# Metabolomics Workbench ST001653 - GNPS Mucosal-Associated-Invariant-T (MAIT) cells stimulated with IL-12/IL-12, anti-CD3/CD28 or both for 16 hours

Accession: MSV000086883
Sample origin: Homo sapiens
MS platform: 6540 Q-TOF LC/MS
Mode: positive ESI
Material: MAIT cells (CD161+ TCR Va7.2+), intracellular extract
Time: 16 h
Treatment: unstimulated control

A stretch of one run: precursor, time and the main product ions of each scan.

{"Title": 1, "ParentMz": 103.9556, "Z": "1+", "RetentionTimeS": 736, "peakList": [[60.0446,100.0],[60.0749,5.0],[60.9845,53.5],[62.9834,53.2],[63.0142,4.5],[65.0407,6.6]]}

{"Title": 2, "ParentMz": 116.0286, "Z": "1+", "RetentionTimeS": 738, "peakList": [[62.9281,85.4],[70.6417,34.4],[70.6510,5.8],[72.9861,100.0],[73.4441,51.9],[75.6097,52.6]]}

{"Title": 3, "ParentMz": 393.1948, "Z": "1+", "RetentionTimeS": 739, "peakList": [[84.0793,5.9],[85.0377,5.6],[85.0630,1.0],[111.0535,3.7],[137.0585,3.8],[156.8882,2.4],[206.0532,10.9],[206.0792,2.1],[206.1182,0.7],[207.0587,3.5],[213.0436,8.3],[239.0909,3.9],[251.9077,1.3],[251.9804,7.8],[257.2150,5.1],[273.0527,12.6],[290.9443,1.4],[291.9511,4.3],[299.0347,2.7],[300.8112,4.6],[309.3404,1.4],[320.8870,10.6],[331.1854,8.8],[331.2187,1.9],[333.8785,2.7],[337.2390,5.6],[363.1628,7.8],[393.1922,100.0]]}

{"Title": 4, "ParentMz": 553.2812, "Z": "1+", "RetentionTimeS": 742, "peakList": [[74.9299,39.3],[213.1268,8.7],[220.9313,13.3],[306.8419,3.9],[313.2113,3.9],[325.2322,17.0],[342.9250,18.6],[352.1749,6.9],[377.7944,13.2],[385.7629,44.4],[400.2191,9.6],[407.9102,8.1],[416.7553,22.5],[440.1086,7.9],[440.1268,10.8],[451.7492,12.1],[467.0480,3.7],[475.7550,6.7],[490.2029,20.2],[490.2482,4.2],[493.9664,39.9],[505.6103,5.6],[512.8813,6.5],[518.8855,19.4],[537.8273,7.8],[545.2020,62.5],[545.2792,5.6],[553.2868,100.0]]}

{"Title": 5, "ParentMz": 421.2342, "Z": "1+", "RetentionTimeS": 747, "peakList": [[73.0289,57.9],[73.0513,5.7],[80.9476,24.3],[83.0834,36.0],[90.9772,28.3],[90.9938,6.0],[149.0664,34.2],[214.1396,49.0],[221.1130,8.0],[238.1043,5.2],[240.8816,49.1],[282.2933,5.8],[306.9621,10.6],[311.9918,10.7],[339.2015,14.4],[341.3412,9.8],[347.0239,7.1],[348.9061,11.6],[349.8106,16.3],[349.8298,15.5],[352.8362,14.8],[365.1470,17.0],[366.8064,35.5],[391.1993,25.8],[391.2539,5.2],[403.2069,19.2],[416.7680,9.9],[421.2342,100.0]]}

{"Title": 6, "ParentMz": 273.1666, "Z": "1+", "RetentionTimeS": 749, "peakList": [[92.0564,15.6],[119.0681,9.5],[119.0906,2.9],[123.9386,3.4],[132.1004,15.4],[145.0060,11.3],[154.0804,19.2],[154.1366,1.1],[157.8994,3.3],[160.0404,1.2],[164.8690,5.1],[165.8686,16.2],[165.9260,0.7],[184.9918,0.6],[196.8750,14.4],[196.9375,1.0],[200.9224,3.6],[223.2248,1.1],[231.1130,4.9],[231.1554,0.9],[246.0773,1.5],[269.0780,1.5],[273.1684,100.0]]}

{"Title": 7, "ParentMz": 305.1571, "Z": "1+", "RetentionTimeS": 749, "peakList": [[83.0480,13.1],[86.0945,19.6],[136.9294,13.5],[138.9671,14.7],[139.0240,0.8],[141.8233,0.8],[150.0225,22.9],[150.0675,1.2],[158.1881,3.9],[170.7865,5.0],[179.0314,7.9],[201.0816,23.7],[205.0499,26.9],[207.0970,10.7],[207.1245,2.6],[215.0923,3.3],[220.0158,3.7],[224.0145,10.9],[224.0388,1.4],[228.9339,6.3],[249.0421,38.0],[249.1113,1.3],[251.0250,16.0],[251.0691,2.1],[261.1414,10.5],[287.1234,4.4],[305.1549,100.0]]}

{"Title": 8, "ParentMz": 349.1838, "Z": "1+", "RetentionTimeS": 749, "peakList": [[80.9477,10.1],[85.0844,9.4],[89.0594,72.1],[114.1067,4.0],[124.0065,10.1],[133.0841,12.5],[134.0861,30.6],[146.9771,6.6],[149.0189,24.6],[173.0531,6.9],[174.9501,5.8],[182.1123,8.9],[189.2023,1.8],[193.0854,22.4],[193.1235,3.1],[228.8816,9.7],[238.1441,3.5],[251.8639,6.2],[256.8517,5.8],[270.0614,21.6],[270.1046,2.3],[271.1296,16.8],[291.0365,1.8],[293.1321,3.8],[301.1264,8.9],[302.2014,15.9],[349.1818,100.0]]}

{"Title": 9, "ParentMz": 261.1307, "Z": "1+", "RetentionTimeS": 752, "peakList": [[84.9590,27.3],[110.9735,2.8],[128.8694,15.9],[128.9188,1.0],[151.9216,1.7],[152.0313,0.6],[155.0750,4.1],[155.9762,4.4],[173.0236,4.0],[176.9638,3.1],[183.9295,5.0],[205.0825,10.5],[205.1304,0.7],[205.1654,0.6],[208.1671,0.6],[208.2666,1.9],[209.1042,1.8],[216.8555,7.5],[218.0467,2.6],[218.2749,0.7],[261.1290,100.0]]}

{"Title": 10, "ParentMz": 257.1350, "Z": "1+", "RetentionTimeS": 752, "peakList": [[84.9581,45.0],[85.9934,36.9],[95.0835,21.5],[142.0837,7.4],[174.9811,14.3],[175.1284,4.0],[198.0322,26.5],[212.9977,23.2],[213.1906,10.6],[217.0179,51.9],[217.0739,3.3],[239.9553,100.0],[240.0194,3.3],[240.0732,13.2],[247.8417,6.3]]}

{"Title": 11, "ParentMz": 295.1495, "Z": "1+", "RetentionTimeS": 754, "peakList": [[93.0679,27.3],[93.1126,1.9],[103.0046,17.6],[103.0285,2.6],[108.9304,2.2],[135.0731,2.3],[138.0424,30.8],[138.0944,1.2],[192.8342,11.5],[208.8724,16.8],[214.0775,15.5],[214.9144,28.1],[214.9532,2.7],[226.9603,25.3],[227.0259,0.8],[232.8587,12.1],[237.1180,13.4],[263.0911,11.7],[263.1597,8.0],[278.1331,20.7],[278.2094,1.2],[279.1516,15.6],[279.1959,2.4],[279.2258,2.3],[295.1500,100.0]]}

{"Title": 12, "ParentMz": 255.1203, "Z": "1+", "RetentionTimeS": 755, "peakList": [[81.0298,40.7],[81.0694,44.5],[81.1150,2.9],[84.9580,45.2],[90.0619,30.8],[90.0861,4.9],[155.9817,22.5],[156.0035,2.4],[156.0208,2.0],[156.1376,29.1],[156.2034,1.7],[170.9250,42.2],[211.0314,37.2],[225.1185,21.9],[238.1787,30.6],[238.2225,4.6],[255.1195,100.0]]}

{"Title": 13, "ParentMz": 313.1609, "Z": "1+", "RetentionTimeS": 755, "peakList": [[71.9548,9.7],[74.0582,29.9],[80.0229,29.1],[84.9571,3.8],[109.0264,48.8],[109.0794,2.4],[163.1045,11.3],[170.1888,23.4],[177.9788,70.4],[178.0024,59.7],[181.1219,60.5],[181.1718,4.8],[181.1907,2.7],[181.9995,22.4],[183.0900,34.3],[195.0983,18.9],[202.1865,5.7],[246.0994,34.6],[250.0560,8.6],[255.0367,100.0],[255.0931,7.6],[255.1483,2.7],[255.2595,10.3],[278.1406,13.7],[279.0603,21.4]]}

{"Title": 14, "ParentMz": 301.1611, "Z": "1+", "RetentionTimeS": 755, "peakList": [[84.0841,15.0],[84.9593,18.1],[133.9664,46.8],[142.1171,51.7],[142.1508,4.5],[142.1674,4.5],[159.8948,5.6],[163.1356,12.9],[169.0491,45.9],[182.1887,100.0],[182.2245,10.1],[232.8671,84.8],[269.1343,92.1],[271.1487,94.0],[271.2097,5.0],[283.9019,16.2],[288.2111,30.7]]}

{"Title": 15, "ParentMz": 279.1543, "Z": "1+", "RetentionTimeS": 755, "peakList": [[113.9627,100.0],[114.0064,7.4],[136.9877,57.5],[137.0535,3.8],[140.1473,40.8],[145.1488,13.5],[155.9017,74.8],[158.9153,17.6],[162.0887,8.8],[179.0650,29.9],[217.8594,92.6],[223.0239,66.9],[223.0890,80.5],[223.1333,6.0],[232.8726,19.4],[249.1041,58.6],[249.3148,8.9],[263.1282,37.0],[263.2121,59.1],[263.2584,7.0],[269.0535,24.9]]}

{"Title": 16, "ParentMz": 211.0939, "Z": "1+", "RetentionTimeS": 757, "peakList": [[86.0398,4.2],[86.0952,100.0],[93.8865,8.5],[124.9616,25.9],[138.9624,15.9],[150.0678,22.8],[150.1028,4.1],[150.1412,7.8],[155.0826,78.8],[155.1313,6.8],[155.1528,4.2],[203.9711,2.7]]}

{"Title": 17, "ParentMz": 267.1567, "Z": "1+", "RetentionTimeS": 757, "peakList": [[75.0433,39.4],[86.0554,17.7],[96.8901,2.5],[97.0922,3.5],[105.0002,33.0],[113.0587,27.4],[145.0477,34.3],[147.1129,4.8],[153.0211,29.7],[168.8914,4.4],[169.0282,17.1],[169.0450,7.2],[169.1901,12.7],[173.0951,15.8],[173.1222,2.2],[176.8869,8.2],[204.9046,37.3],[204.9514,3.5],[208.0664,12.6],[209.0468,100.0],[209.1182,2.2],[209.1455,6.9],[209.2146,7.6],[210.0519,15.8],[210.9863,39.8],[222.1170,23.9],[227.0522,15.0],[267.1559,85.9]]}

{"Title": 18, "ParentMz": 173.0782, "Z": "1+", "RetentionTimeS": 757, "peakList": [[85.9509,6.7],[87.0443,29.6],[94.8564,13.3],[96.9606,85.4],[114.9977,96.1],[115.0225,19.3],[124.9637,100.0],[125.0140,9.6],[131.9465,93.6],[133.9279,66.8]]}

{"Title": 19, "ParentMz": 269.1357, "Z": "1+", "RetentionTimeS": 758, "peakList": [[81.0305,12.7],[84.9599,100.0],[85.0072,4.4],[92.9395,17.4],[110.9729,49.0],[123.0787,21.3],[149.0955,43.9],[149.1336,39.0],[149.1665,3.4],[150.1540,8.9],[153.0207,61.6],[153.0743,3.6],[156.8867,42.1],[166.0201,28.1],[169.0456,41.8],[169.0789,2.3],[171.0654,54.0],[171.1241,3.2],[184.0662,53.9],[199.9369,15.4],[203.0629,12.8],[211.7816,10.8],[214.8841,28.2],[214.9281,2.1],[228.2369,6.5]]}

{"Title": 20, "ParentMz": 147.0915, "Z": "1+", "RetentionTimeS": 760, "peakList": [[62.9298,31.2],[64.9267,69.3],[64.9566,2.2],[77.0373,35.7],[77.0745,1.8],[77.0836,1.7],[78.0324,22.9],[78.0685,2.0],[78.0888,3.7],[78.0949,4.1],[105.9533,82.1],[106.0057,9.0],[106.0234,2.2],[106.0633,28.2],[131.0397,7.6],[132.0686,25.3],[134.0741,21.5],[147.0887,100.0]]}

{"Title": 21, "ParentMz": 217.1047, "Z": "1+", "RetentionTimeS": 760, "peakList": [[77.0406,74.8],[107.0464,28.4],[118.9198,24.5],[127.0769,45.8],[132.9714,68.0],[141.0111,42.6],[141.0454,3.7],[141.8262,14.1],[141.8866,22.2],[141.9103,3.1],[144.9428,100.0],[144.9758,15.0],[155.0728,2.9],[156.8878,44.1],[187.1208,32.4],[199.7825,7.7],[201.0473,38.5],[201.0792,6.4],[217.1012,74.2]]}

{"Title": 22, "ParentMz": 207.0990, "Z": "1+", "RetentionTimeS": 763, "peakList": [[83.0865,32.3],[84.9587,86.6],[84.9752,20.1],[120.9510,62.9],[123.0886,11.5],[126.9400,7.7],[127.1213,100.0],[128.1257,23.2],[133.1014,77.0],[133.1351,5.1],[146.1217,16.8],[161.0280,53.9],[161.0872,5.7]]}

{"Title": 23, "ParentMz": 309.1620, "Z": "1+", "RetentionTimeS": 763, "peakList": [[82.9436,18.5],[82.9554,16.6],[98.0945,28.7],[105.9405,10.3],[120.0950,2.4],[153.0195,8.7],[153.0635,2.3],[180.0380,8.2],[181.0810,6.9],[184.8902,17.2],[206.2083,7.2],[209.0471,9.3],[209.0796,1.8],[227.0578,8.9],[232.8990,3.2],[235.1769,2.8],[245.1466,11.4],[245.1777,4.0],[247.0282,1.8],[250.9089,16.4],[259.1327,23.1],[264.9840,2.0],[265.0932,7.5],[291.1150,5.9],[291.1597,13.2],[291.2001,1.7],[291.2291,1.5],[309.1664,100.0]]}

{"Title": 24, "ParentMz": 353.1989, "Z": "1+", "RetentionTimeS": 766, "peakList": [[80.9486,32.0],[80.9826,1.6],[109.0247,19.0],[123.1157,14.3],[127.0339,17.1],[140.1412,24.4],[150.0133,5.4],[162.1277,35.0],[163.1272,13.3],[163.1803,1.4],[191.2141,2.9],[223.0866,16.8],[224.1947,4.2],[244.1585,4.7],[245.1588,12.9],[265.1402,18.5],[298.1661,42.3],[298.2470,2.3],[310.1646,16.2],[323.1065,13.5],[323.1825,5.8],[337.1597,30.1],[353.1963,100.0]]}

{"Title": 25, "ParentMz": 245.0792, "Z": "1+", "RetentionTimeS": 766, "peakList": [[64.9763,17.2],[80.9466,15.1],[81.0682,19.7],[84.9590,100.0],[107.9944,2.6],[157.1216,37.7],[172.8430,6.4],[176.0679,21.7],[178.9659,3.3],[186.9082,9.5],[191.0260,4.0],[191.0683,26.4],[195.0558,13.9],[199.1842,23.2],[222.7908,27.2]]}

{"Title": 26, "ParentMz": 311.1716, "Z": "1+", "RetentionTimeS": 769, "peakList": [[84.0430,48.0],[103.0357,14.5],[123.0430,55.4],[123.0998,3.1],[128.1062,100.0],[128.1338,10.3],[128.1589,4.6],[151.1104,18.4],[177.1281,87.3],[177.1573,12.0],[177.2009,5.3],[189.1220,22.9],[189.8412,36.2],[189.8786,3.6],[190.1088,19.9],[194.9803,68.4],[208.8947,11.8],[209.2635,16.1],[219.1342,25.2],[221.8685,65.0],[221.9345,5.2],[237.1089,55.9],[237.9148,4.8],[253.1014,71.0],[253.1458,7.7],[266.9759,18.0],[279.9391,8.9],[289.1549,27.0]]}

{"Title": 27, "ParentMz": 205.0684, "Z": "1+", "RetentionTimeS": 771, "peakList": [[84.9587,100.0],[88.9378,12.0],[111.0173,12.0],[115.0153,18.6],[115.0272,6.8],[121.0057,65.9],[166.9371,33.0],[194.0022,5.2]]}

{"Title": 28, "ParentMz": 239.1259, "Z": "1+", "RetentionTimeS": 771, "peakList": [[60.0792,77.0],[80.9476,55.2],[83.0083,31.4],[83.0188,15.0],[83.0377,5.2],[84.9589,34.7],[108.0425,25.7],[116.9760,71.2],[155.0631,51.9],[166.0918,32.3],[179.1078,53.3],[179.1440,4.3],[202.1814,12.4],[203.9052,100.0],[203.9812,5.2],[204.9012,30.0],[208.9140,30.2],[226.9222,8.6]]}

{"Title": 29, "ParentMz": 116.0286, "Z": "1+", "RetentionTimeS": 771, "peakList": [[60.0434,100.0],[60.0830,4.5],[110.0125,20.7],[112.9649,9.6]]}

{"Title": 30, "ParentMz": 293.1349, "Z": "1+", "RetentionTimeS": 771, "peakList": [[74.0584,53.6],[90.9750,81.2],[123.0369,47.3],[123.0802,84.6],[123.1183,7.9],[139.9915,17.3],[142.9447,15.2],[154.0519,27.3],[190.9541,68.5],[205.1203,70.2],[225.1387,21.3],[233.1464,47.0],[239.8638,29.0],[247.0842,58.2],[259.1261,68.0],[259.1820,3.3],[264.1538,48.6],[264.1855,9.5],[277.8367,33.3],[293.1332,100.0]]}

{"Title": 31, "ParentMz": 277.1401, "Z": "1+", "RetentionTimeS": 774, "peakList": [[66.9797,3.4],[80.9469,27.9],[82.9430,32.5],[82.9616,4.7],[101.0180,68.2],[101.0511,3.4],[101.0675,4.7],[122.0300,27.8],[139.1095,75.7],[139.1590,2.2],[139.1796,5.4],[144.1279,10.3],[164.9314,54.0],[164.9882,3.0],[180.7844,10.4],[198.1843,2.7],[238.8512,13.8],[252.1593,24.3],[260.1993,100.0],[260.2437,8.2],[260.2699,3.9]]}

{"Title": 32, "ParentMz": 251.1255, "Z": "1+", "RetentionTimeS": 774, "peakList": [[69.8876,13.2],[84.9571,38.8],[100.0750,100.0],[100.1194,4.5],[120.0578,8.8],[122.9694,22.9],[157.9385,17.6],[160.9864,66.7],[161.0157,13.2],[161.0583,6.2],[173.9682,98.5],[206.1144,63.0],[213.7904,10.9],[222.9444,56.6]]}

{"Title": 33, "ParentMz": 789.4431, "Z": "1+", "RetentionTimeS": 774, "peakList": [[96.9210,5.0],[127.8973,6.6],[186.0106,6.4],[200.1385,6.2],[226.9475,16.5],[226.9851,4.1],[329.7776,8.0],[373.1887,4.6],[381.0244,11.4],[439.2912,8.0],[528.8741,5.1],[542.6843,18.5],[559.8246,11.1],[559.8688,4.1],[594.6918,3.2],[605.5406,8.1],[613.9767,13.5],[654.6973,10.4],[654.7228,4.0],[699.6724,3.5],[715.0591,4.3],[717.4599,10.8],[725.2045,3.1],[726.6504,6.1],[765.5793,25.5],[772.5214,41.2],[786.1021,5.6],[789.4470,100.0]]}

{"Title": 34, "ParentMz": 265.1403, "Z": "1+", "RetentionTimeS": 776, "peakList": [[96.9377,100.0],[96.9714,6.3],[125.0570,43.5],[134.0330,93.3],[134.0796,5.1],[136.0630,61.2],[136.1106,3.2],[149.0951,73.8],[155.0851,61.5],[155.1572,3.3],[160.0501,76.9],[181.0891,19.0],[182.8215,10.7],[182.8592,11.5],[188.9028,75.1],[191.1142,13.3],[196.1571,29.6],[219.1045,12.4],[227.0585,8.3],[235.9682,11.4],[248.1997,16.4]]}

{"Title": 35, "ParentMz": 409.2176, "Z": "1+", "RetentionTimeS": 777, "peakList": [[65.0376,37.6],[84.0163,7.9],[122.9807,7.8],[123.1181,34.4],[138.0259,54.3],[145.0569,12.4],[165.0204,14.8],[187.1274,9.0],[212.0984,16.5],[213.0540,38.8],[216.9019,27.8],[223.1230,53.6],[233.0688,8.7],[280.9373,37.0],[285.6926,9.6],[293.1287,64.5],[293.7585,9.6],[301.0979,28.4],[307.1040,28.8],[349.0038,11.7],[349.1893,8.0],[350.1560,24.2],[364.1841,13.8],[366.7318,21.5],[375.4548,15.2],[391.1681,16.0],[392.2227,24.7],[409.2183,100.0]]}

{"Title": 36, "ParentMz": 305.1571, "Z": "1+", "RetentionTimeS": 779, "peakList": [[62.9803,6.1],[69.0713,13.1],[69.0946,1.9],[74.0589,10.7],[95.0853,10.7],[95.1039,2.3],[95.1293,2.2],[99.1322,1.4],[109.0249,18.2],[109.0721,0.9],[124.1442,2.8],[159.0635,23.6],[159.1171,0.7],[162.0748,8.5],[162.1027,1.6],[162.1372,0.6],[176.1183,2.2],[198.1020,16.3],[214.0882,2.5],[280.9330,1.8],[305.1555,100.0]]}

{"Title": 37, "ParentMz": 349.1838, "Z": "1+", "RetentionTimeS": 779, "peakList": [[91.0794,1.7],[101.0590,13.4],[101.0879,1.6],[142.1877,2.7],[164.0579,18.3],[172.0031,15.5],[178.0857,18.0],[178.1340,1.3],[184.1338,15.8],[187.8619,11.5],[190.0786,9.0],[197.0774,18.0],[211.0861,11.7],[228.0401,5.7],[235.1580,5.4],[262.8271,25.4],[264.9161,5.8],[275.1212,17.8],[275.1654,1.7],[293.1328,15.7],[294.7072,2.0],[319.1503,17.3],[319.1806,3.1],[349.1835,100.0]]}

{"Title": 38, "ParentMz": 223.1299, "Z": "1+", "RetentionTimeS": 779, "peakList": [[68.9970,19.7],[69.0166,2.9],[96.0874,28.5],[98.0575,25.7],[103.9467,6.0],[109.0630,2.4],[114.9463,12.4],[122.0676,6.4],[137.9636,100.0],[138.0210,3.7],[141.9347,4.3],[153.9093,60.3],[153.9549,6.4],[155.0177,20.9],[160.9072,23.8],[174.0733,3.5],[182.9586,42.6]]}

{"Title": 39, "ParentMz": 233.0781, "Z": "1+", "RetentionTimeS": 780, "peakList": [[69.0698,38.1],[70.9793,26.8],[80.9480,21.3],[101.0595,99.3],[101.1021,6.7],[104.9871,8.4],[112.9899,100.0],[113.0325,7.3],[114.0808,16.9],[114.0996,3.1],[142.9860,8.8],[143.0024,6.8],[152.9007,32.9],[158.0651,7.7],[163.0159,14.5],[166.9310,69.7],[175.1488,13.0],[175.9211,32.3],[186.1813,15.2],[189.0429,55.5],[192.9358,56.8],[199.8949,23.2],[233.0744,18.3]]}

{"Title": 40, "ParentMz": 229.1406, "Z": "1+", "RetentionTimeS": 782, "peakList": [[81.9589,65.4],[93.0584,100.0],[93.0992,8.3],[112.0735,45.7],[112.1048,4.7],[112.1197,2.9],[128.9457,5.9],[129.0542,33.9],[129.0900,3.4],[140.1139,18.7],[175.0747,29.6],[175.1108,2.7],[186.1807,35.4],[186.2384,2.7],[229.1409,95.8]]}

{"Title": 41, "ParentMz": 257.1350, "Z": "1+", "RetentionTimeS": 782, "peakList": [[85.0992,55.2],[119.0867,34.5],[119.1081,6.7],[128.9436,31.2],[131.9657,11.0],[134.1612,4.2],[154.0051,100.0],[154.0528,5.8],[154.0736,4.4],[195.1352,22.5],[198.1495,48.7],[198.1794,9.0],[202.9544,43.5],[216.0179,15.2],[218.2515,7.1],[219.8455,4.7]]}

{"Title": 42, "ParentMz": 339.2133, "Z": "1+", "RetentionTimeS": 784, "peakList": [[80.0236,12.9],[80.9455,9.2],[84.0432,28.0],[84.0706,1.7],[110.9708,2.7],[123.0403,25.2],[123.1115,4.2],[137.0574,14.3],[145.0639,23.1],[152.9638,6.3],[155.8969,7.1],[196.0597,4.6],[198.1942,2.5],[201.1142,3.9],[203.1014,9.3],[211.0949,21.1],[255.7608,7.6],[257.8062,20.2],[257.8730,2.0],[275.1488,18.1],[275.2148,1.7],[277.9483,3.0],[301.7933,11.2],[309.1673,2.4],[321.1266,10.9],[322.0897,2.6],[328.4025,5.2],[339.2136,100.0]]}

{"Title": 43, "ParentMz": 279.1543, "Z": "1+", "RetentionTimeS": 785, "peakList": [[81.0711,20.6],[84.9577,48.7],[84.9923,2.8],[100.9875,100.0],[101.0343,4.3],[105.9938,30.7],[136.0611,47.7],[137.1435,7.0],[152.0705,21.5],[152.0957,3.4],[164.9933,83.3],[187.1843,23.8],[187.2130,3.3],[195.8131,12.6],[215.8914,8.5],[247.9037,9.4],[250.0393,11.5],[261.2976,19.2],[263.1193,21.5],[272.8843,44.6],[273.1206,10.3]]}

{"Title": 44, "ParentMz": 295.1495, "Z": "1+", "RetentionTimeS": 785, "peakList": [[86.9545,8.8],[90.9761,46.8],[91.0723,1.6],[165.0854,6.6],[231.2351,2.7],[235.1253,13.1],[237.1040,20.7],[237.1497,3.1],[238.0936,3.8],[278.1403,10.4],[288.8871,39.4],[288.9475,4.3],[295.1513,100.0]]}

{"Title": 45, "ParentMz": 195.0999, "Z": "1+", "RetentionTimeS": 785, "peakList": [[74.9308,21.6],[93.0686,77.5],[108.0802,100.0],[108.1259,5.8],[119.8754,45.6],[125.9650,26.9],[136.9279,34.0],[137.1017,3.6],[144.9793,10.6],[146.0574,74.6],[146.0869,7.7],[146.1103,3.8]]}

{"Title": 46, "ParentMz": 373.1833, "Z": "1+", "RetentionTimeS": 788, "peakList": [[81.0697,30.0],[161.1738,1.5],[174.9930,9.1],[194.8832,23.8],[255.1607,19.9],[255.1989,2.2],[336.7315,4.2],[341.0735,23.0],[352.8830,20.0],[373.1828,100.0]]}

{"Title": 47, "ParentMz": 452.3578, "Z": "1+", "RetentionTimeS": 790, "peakList": [[60.0523,25.4],[60.0733,2.4],[217.0772,23.1],[251.1212,19.3],[251.9978,21.4],[285.0667,8.9],[309.1057,6.8],[327.8503,17.6],[327.8982,2.4],[328.3826,4.2],[329.2266,4.0],[338.1570,6.1],[373.9701,6.9],[375.7661,4.9],[376.1838,4.0],[386.9931,5.5],[395.0467,10.3],[401.1918,20.0],[423.1593,10.4],[423.2028,2.8],[450.1608,2.3],[452.3595,100.0]]}

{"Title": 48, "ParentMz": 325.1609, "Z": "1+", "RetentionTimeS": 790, "peakList": [[69.0681,35.0],[70.8933,16.0],[121.1001,67.8],[121.1467,4.7],[137.0558,64.6],[149.0261,46.8],[149.0520,9.4],[171.1585,6.6],[180.0940,7.3],[191.0312,70.2],[194.0854,40.6],[201.0912,55.4],[202.1042,65.4],[216.1404,17.1],[232.8989,14.6],[234.1845,26.2],[235.0981,25.5],[248.8830,77.0],[248.9262,5.1],[251.8845,25.0],[258.9026,38.3],[264.1963,13.1],[280.7047,9.9],[293.3293,7.8],[296.8962,55.0],[307.1502,100.0],[307.8455,32.8],[325.1651,95.5]]}

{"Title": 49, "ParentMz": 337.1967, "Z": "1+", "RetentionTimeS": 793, "peakList": [[80.9465,1.1],[142.0851,7.7],[166.8801,15.4],[180.1033,1.8],[187.1317,22.2],[187.1891,1.1],[188.1438,6.5],[193.0845,17.3],[197.1263,15.5],[202.1033,7.4],[221.1481,14.2],[221.1800,2.0],[233.0436,34.3],[233.0963,2.4],[249.0506,3.0],[249.1421,12.3],[277.9008,6.1],[279.1503,1.9],[279.3272,4.2],[280.3257,1.8],[305.1300,9.4],[307.1546,13.6],[319.1926,16.1],[319.2612,1.2],[321.3300,5.2],[337.1972,100.0]]}

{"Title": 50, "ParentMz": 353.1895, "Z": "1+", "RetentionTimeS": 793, "peakList": [[80.9462,23.0],[85.0261,17.1],[90.9735,19.8],[95.0517,65.2],[103.0365,48.7],[124.1193,37.3],[144.1369,70.8],[177.0444,16.8],[177.0850,38.3],[181.0773,100.0],[182.0395,54.8],[184.0053,11.7],[189.8695,35.8],[193.1006,38.5],[237.1096,22.8],[239.1161,95.7],[248.8798,12.0],[253.0664,15.3],[254.8678,20.2],[259.1725,54.5],[263.8154,9.5],[288.8590,35.9],[293.8765,17.0],[294.2124,33.7],[318.0391,12.5],[321.7685,15.4],[337.1953,51.1],[353.1900,87.6]]}

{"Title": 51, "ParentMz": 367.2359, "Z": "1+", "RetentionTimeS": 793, "peakList": [[62.9203,6.9],[99.0781,53.4],[105.0702,33.3],[130.0634,5.1],[158.9315,57.4],[176.1417,100.0],[183.0633,28.0],[190.0846,86.0],[190.1424,13.2],[225.1073,10.4],[230.1518,35.4],[233.0687,38.0],[233.0959,8.3],[234.0791,9.9],[234.7767,6.2],[237.0603,17.9],[241.0837,25.2],[252.1205,24.3],[254.8579,15.1],[267.0776,13.0],[296.1862,26.3],[302.7522,10.8],[318.8047,10.5],[323.1515,6.2],[335.1492,28.4],[337.4088,9.9],[349.1588,23.1],[351.2379,8.1]]}
